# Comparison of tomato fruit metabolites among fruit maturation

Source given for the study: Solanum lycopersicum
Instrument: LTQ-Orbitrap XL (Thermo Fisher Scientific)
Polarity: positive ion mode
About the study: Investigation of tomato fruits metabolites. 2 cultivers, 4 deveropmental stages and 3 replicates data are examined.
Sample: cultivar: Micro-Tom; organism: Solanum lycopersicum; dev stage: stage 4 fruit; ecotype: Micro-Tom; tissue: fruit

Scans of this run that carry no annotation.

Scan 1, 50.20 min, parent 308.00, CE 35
#m/e	Abund
162.85	9
279.69	8
289.84	100
290.81	48

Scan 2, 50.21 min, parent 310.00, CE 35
#m/e	Abund
250.82	19
282.75	48
291.01	100
291.81	58
292.82	53

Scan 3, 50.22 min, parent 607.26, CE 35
#m/e	Abund
606.88	100

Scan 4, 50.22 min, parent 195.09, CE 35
#m/e	Abund
194.57	100

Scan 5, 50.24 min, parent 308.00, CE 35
#m/e	Abund
194.93	66
279.81	82
298.36	100

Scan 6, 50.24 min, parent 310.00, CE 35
#m/e	Abund
250.93	19
267.76	28
268.74	12
281.73	53
291.72	98
292.75	100
295.77	57
299.20	55

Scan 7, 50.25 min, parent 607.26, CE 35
#m/e	Abund
606.93	100

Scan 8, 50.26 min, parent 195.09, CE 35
#m/e	Abund
152.84	100

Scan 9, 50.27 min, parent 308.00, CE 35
#m/e	Abund
247.89	38
279.78	26
289.73	100

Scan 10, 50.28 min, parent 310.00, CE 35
#m/e	Abund
251.73	12
281.82	10
292.76	100
299.30	89

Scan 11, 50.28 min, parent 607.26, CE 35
#m/e	Abund
606.84	100

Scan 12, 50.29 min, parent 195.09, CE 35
#m/e	Abund
194.57	100

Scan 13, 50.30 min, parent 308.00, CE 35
#m/e	Abund
234.78	40
290.86	100

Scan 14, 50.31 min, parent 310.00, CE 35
#m/e	Abund
150.94	19
263.74	45
266.03	9
281.71	25
291.73	100
292.95	19

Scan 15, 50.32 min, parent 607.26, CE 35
#m/e	Abund
606.89	100

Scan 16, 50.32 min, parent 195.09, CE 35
#m/e	Abund
194.64	100
195.57	10

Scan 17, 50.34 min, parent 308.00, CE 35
#m/e	Abund
290.77	100
305.73	43

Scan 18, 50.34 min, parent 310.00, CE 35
#m/e	Abund
209.89	12
239.05	8
263.03	23
263.75	29
267.71	46
268.78	41
281.72	10
290.71	20
291.86	100
293.07	68
300.77	17
307.99	15

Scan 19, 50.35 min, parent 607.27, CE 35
#m/e	Abund
606.88	100

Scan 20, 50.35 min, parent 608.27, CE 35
#m/e	Abund
396.81	1
577.00	1
608.05	100

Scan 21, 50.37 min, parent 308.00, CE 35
#m/e	Abund
171.93	10
234.90	38
261.71	25
290.31	100
290.95	52
298.25	39

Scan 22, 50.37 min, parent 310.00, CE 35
#m/e	Abund
291.86	100
292.83	31
300.04	16
307.90	19

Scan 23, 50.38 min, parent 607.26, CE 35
#m/e	Abund
606.87	100

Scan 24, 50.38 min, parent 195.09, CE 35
#m/e	Abund
194.59	100

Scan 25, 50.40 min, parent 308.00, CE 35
#m/e	Abund
228.85	18
247.75	24
262.17	27
263.32	21
266.34	58
279.78	100
280.75	16

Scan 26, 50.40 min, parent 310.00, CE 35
#m/e	Abund
251.74	15
264.75	19
273.96	27
283.84	26
288.23	92
289.14	100
293.00	28

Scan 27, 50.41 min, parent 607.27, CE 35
#m/e	Abund
606.91	100

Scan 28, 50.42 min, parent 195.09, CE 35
#m/e	Abund
154.09	43
176.86	100

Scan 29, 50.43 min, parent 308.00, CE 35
#m/e	Abund
144.82	22
281.05	20
287.91	8
290.75	100

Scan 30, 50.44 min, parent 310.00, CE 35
#m/e	Abund
263.78	29
268.78	13
291.87	100
292.93	16
301.07	18

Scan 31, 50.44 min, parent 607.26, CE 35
#m/e	Abund
606.95	100

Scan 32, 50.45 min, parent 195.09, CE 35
#m/e	Abund
176.79	72
186.94	100

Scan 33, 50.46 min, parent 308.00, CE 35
#m/e	Abund
122.92	1
207.79	1
219.97	1
235.83	1
272.00	1
272.84	1
289.82	1
290.86	1
307.61	100

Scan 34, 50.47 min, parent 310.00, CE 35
#m/e	Abund
249.77	35
267.74	16
273.80	9
281.72	10
289.15	17
290.90	43
291.78	100
292.75	11

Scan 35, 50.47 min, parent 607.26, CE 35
#m/e	Abund
606.84	100

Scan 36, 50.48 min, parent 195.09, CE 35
#m/e	Abund
194.60	100
195.58	10

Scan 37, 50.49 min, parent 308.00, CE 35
#m/e	Abund
265.71	100
266.90	12
270.95	62
272.00	23
279.76	56
285.77	41
298.80	39

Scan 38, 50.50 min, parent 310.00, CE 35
#m/e	Abund
209.83	39
236.96	52
259.32	35
267.71	57
281.31	100

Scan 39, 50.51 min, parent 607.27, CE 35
#m/e	Abund
606.90	100

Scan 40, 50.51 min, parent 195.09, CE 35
#m/e	Abund
176.92	100
